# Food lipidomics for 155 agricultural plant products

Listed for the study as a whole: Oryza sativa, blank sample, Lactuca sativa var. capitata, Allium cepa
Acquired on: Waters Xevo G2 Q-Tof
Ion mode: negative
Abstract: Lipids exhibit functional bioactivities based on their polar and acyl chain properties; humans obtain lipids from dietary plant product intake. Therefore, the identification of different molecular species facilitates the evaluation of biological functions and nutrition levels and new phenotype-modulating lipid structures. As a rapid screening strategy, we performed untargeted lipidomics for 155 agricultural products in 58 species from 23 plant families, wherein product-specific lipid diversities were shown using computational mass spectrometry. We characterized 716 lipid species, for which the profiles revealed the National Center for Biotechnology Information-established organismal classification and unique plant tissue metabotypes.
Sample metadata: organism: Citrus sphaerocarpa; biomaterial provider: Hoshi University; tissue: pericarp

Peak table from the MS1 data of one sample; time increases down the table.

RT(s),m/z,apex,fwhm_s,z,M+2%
382,121.038,3.4e2,1,-,-
382,299.199,3.2e2,1,-,-
382,716.633,1.4e2,2,-,-
382,773.665,3.7e2,1,-,-
382,200.859,2.6e2,2,-,-
382,1057.769,2.3e2,2,-,-
382,699.499,1.8e2,2,-,-
383,142.883,3.6e2,2,-,-
383,111.003,3.4e2,2,-,-
383,523.513,2.9e2,3,-,-
383,669.451,5.3e2,6,-,-
383,840.648,4.6e2,4,-,-
383,452.465,4.6e2,2,-,-
383,195.810,2.6e2,2,-,-
383,485.273,2.1e2,2,-,-
383,670.467,2.6e2,2,-,-
383,324.712,2.3e2,2,-,-
383,107.024,2.1e2,3,-,-
383,698.486,3.0e2,2,-,-
383,758.453,2.9e2,1,-,-
383,109.036,2.1e2,2,-,-
383,119.943,1.3e2,3,-,-
384,318.719,3.3e2,1,-,-
384,891.672,2.7e2,2,-,-
384,219.848,2.0e2,1,-,-
384,673.489,1.5e2,3,-,-
384,673.470,1.7e2,2,-,-
385,130.040,2.0e2,2,-,-
385,144.922,4.9e2,1,-,-
385,485.283,2.7e2,2,-,-
385,111.010,3.2e2,5,-,-
385,738.660,2.9e2,3,-,-
386,197.808,3.3e2,3,-,-
386,890.664,2.8e2,4,-,-
386,200.857,2.0e2,3,-,-
386,673.481,4.6e2,1,-,-
386,864.666,2.8e2,1,-,-
386,863.652,2.4e2,2,-,-
386,672.464,5.4e2,2,-,-
386,734.473,2.4e2,3,-,-
386,840.670,1.9e2,3,-,-
386,106.040,1.4e2,4,-,-
387,134.894,1.7e2,5,-,-
387,121.038,2.3e2,2,-,-
387,121.042,1.3e2,3,-,-
388,219.840,2.8e2,2,-,-
388,134.035,1.9e2,6,-,-
388,771.405,1.8e2,2,-,-
388,630.513,3.3e2,2,-,-
388,1337.907,1.4e2,3,-,-
388,696.470,2.2e2,2,-,-
388,136.052,1.8e2,2,-,-
388,1443.942,5.8e2,2,-,-
388,697.482,4.6e2,8,-,-
388,197.810,4.2e2,2,-,-
388,828.654,1.4e2,2,-,-
389,735.461,1.8e2,3,-,-
389,629.526,3.0e2,2,-,-
389,123.057,1.3e2,2,-,-
389,133.017,3.2e2,2,-,-
389,195.813,2.8e2,3,-,-
390,319.231,2.0e2,2,-,-
390,1445.923,3.0e2,3,-,-
390,1446.969,1.9e2,2,-,-
390,142.884,2.3e2,1,-,-
390,219.846,2.2e2,2,-,-
390,693.448,2.1e2,2,-,-
390,119.027,1.3e2,1,-,-
391,199.802,4.2e2,2,-,-
391,320.715,4.1e2,1,-,-
391,900.698,2.4e2,3,-,-
391,886.678,1.7e2,3,-,-
391,322.712,3.8e2,2,-,-
391,819.556,1.3e2,2,-,-
392,1444.922,5.6e2,5,-,-
392,899.700,2.8e2,4,-,-
392,107.021,2.1e2,2,-,-
392,320.715,2.4e2,2,-,-
392,167.878,1.4e2,2,-,-
392,157.051,1.8e2,1,-,-
392,1444.942,5.4e2,2,1,-
392,855.673,4.9e2,3,-,-
392,144.881,3.8e2,3,-,-
392,111.007,3.7e2,4,-,-
392,142.880,3.7e2,3,-,-
392,670.458,2.1e2,4,-,-
393,769.444,1.8e2,3,-,-
393,299.198,5.4e2,3,-,-
393,133.014,3.3e2,1,-,-
393,696.468,3.0e2,3,-,-
393,324.717,2.0e2,2,-,-
393,698.484,1.6e2,2,-,-
393,954.598,1.3e2,2,-,-
393,136.052,3.0e2,4,-,-
394,123.055,3.1e2,3,-,-
394,764.606,1.8e2,2,-,-
394,885.681,3.3e2,2,-,-
394,693.455,2.9e2,1,-,-
394,199.804,1.5e2,3,-,-
394,159.975,3.6e2,2,-,-
394,135.055,1.4e2,3,-,-
394,734.464,2.6e2,4,-,-
395,111.009,3.6e2,4,-,-
395,124.049,2.5e2,2,-,-
395,137.028,1.6e2,2,-,-
395,672.470,4.6e2,5,-,-
396,650.495,6.2e2,3,-,-
396,740.691,1.4e2,2,-,-
396,695.462,5.5e2,4,-,-
396,670.446,2.8e2,2,-,-
396,180.834,5.3e2,2,-,-
396,322.709,3.2e2,2,-,-
396,764.601,2.7e2,2,-,-
396,623.479,2.4e2,2,-,-
396,142.882,2.4e2,2,-,-
396,133.013,1.4e2,2,-,-
396,144.879,3.5e2,3,-,-
396,1443.942,2.0e2,3,1,-
397,299.202,3.0e2,1,-,-
397,148.053,2.8e2,2,-,-
397,452.456,2.2e2,5,-,-
397,139.007,2.1e2,3,-,-
397,696.467,3.8e2,6,-,-
397,324.711,2.1e2,5,-,-
397,109.040,5.7e2,4,-,-
397,466.481,2.6e2,3,-,-
398,199.804,3.4e2,1,-,-
398,107.024,2.6e2,1,-,-
398,146.970,2.2e2,1,-,-
398,749.490,1.3e2,2,-,-
398,111.005,2.7e2,3,-,-
398,134.035,2.3e2,1,-,-
398,322.720,1.9e2,2,-,-
398,122.034,1.7e2,2,-,-
398,101.934,3.0e2,5,-,-
398,106.041,2.1e2,4,-,-
399,889.693,4.2e2,4,-,-
399,670.457,2.0e2,3,-,-
399,144.884,2.4e2,3,-,-
399,221.843,1.6e2,3,-,-
399,763.602,1.3e2,2,-,-
400,159.974,6.0e2,1,-,-
400,877.673,4.5e2,4,-,-
400,195.809,4.4e2,1,-,-
400,121.041,3.9e2,1,-,-
400,485.283,2.5e2,1,-,-
400,223.842,1.3e2,2,-,-
400,133.010,2.8e2,3,-,-
400,588.514,2.2e2,3,-,-
401,320.712,2.8e2,5,-,-
401,200.858,2.6e2,2,-,-
401,109.038,4.1e2,2,-,-
401,111.009,4.0e2,7,-,-
401,144.880,3.9e2,2,-,-
401,694.454,2.0e2,3,-,-
401,673.479,3.9e2,1,-,-
401,133.014,2.6e2,2,-,-
402,299.197,4.7e2,3,-,-
402,146.967,2.7e2,2,-,-
402,199.803,1.9e2,1,-,-
402,695.470,6.2e2,4,-,-
402,669.446,4.3e2,1,-,-
402,197.806,4.2e2,8,-,-
402,219.850,2.9e2,1,-,-
402,195.806,3.1e2,2,-,-
402,221.842,1.8e2,1,-,-
402,182.834,1.4e2,2,-,-
403,1420.930,2.1e2,1,-,-
403,1447.943,2.0e2,2,-,-
403,697.479,3.0e2,4,-,-
403,817.652,1.6e2,2,-,-
403,693.452,2.0e2,4,-,-
403,695.463,5.3e2,3,-,-
403,197.806,2.8e2,2,-,-
404,142.878,2.1e2,3,-,-
404,811.618,2.0e2,2,-,-
404,670.458,1.7e2,4,-,-
404,299.198,5.2e2,7,-,-
404,144.882,3.4e2,1,-,-
404,160.049,2.0e2,2,-,-
404,162.894,1.4e2,2,-,-
404,159.978,2.1e2,2,-,-
404,133.015,1.6e2,1,-,-
405,199.801,2.0e2,2,-,-
405,320.714,4.2e2,6,-,-
406,696.464,3.0e2,4,-,-
406,693.434,2.6e2,4,-,-
406,322.723,1.6e2,2,-,-
406,756.433,1.5e2,3,-,-
406,144.878,2.0e2,2,-,-
406,199.808,2.0e2,2,-,-
406,674.491,1.8e2,2,-,-
406,669.448,4.7e2,2,-,-
406,123.052,1.7e2,2,-,-
407,734.464,3.0e2,3,-,-
407,115.919,1.7e2,2,-,-
407,197.807,3.1e2,1,-,-
407,195.813,2.4e2,2,-,-
407,144.919,1.7e2,2,-,-
408,197.802,4.3e2,1,-,-
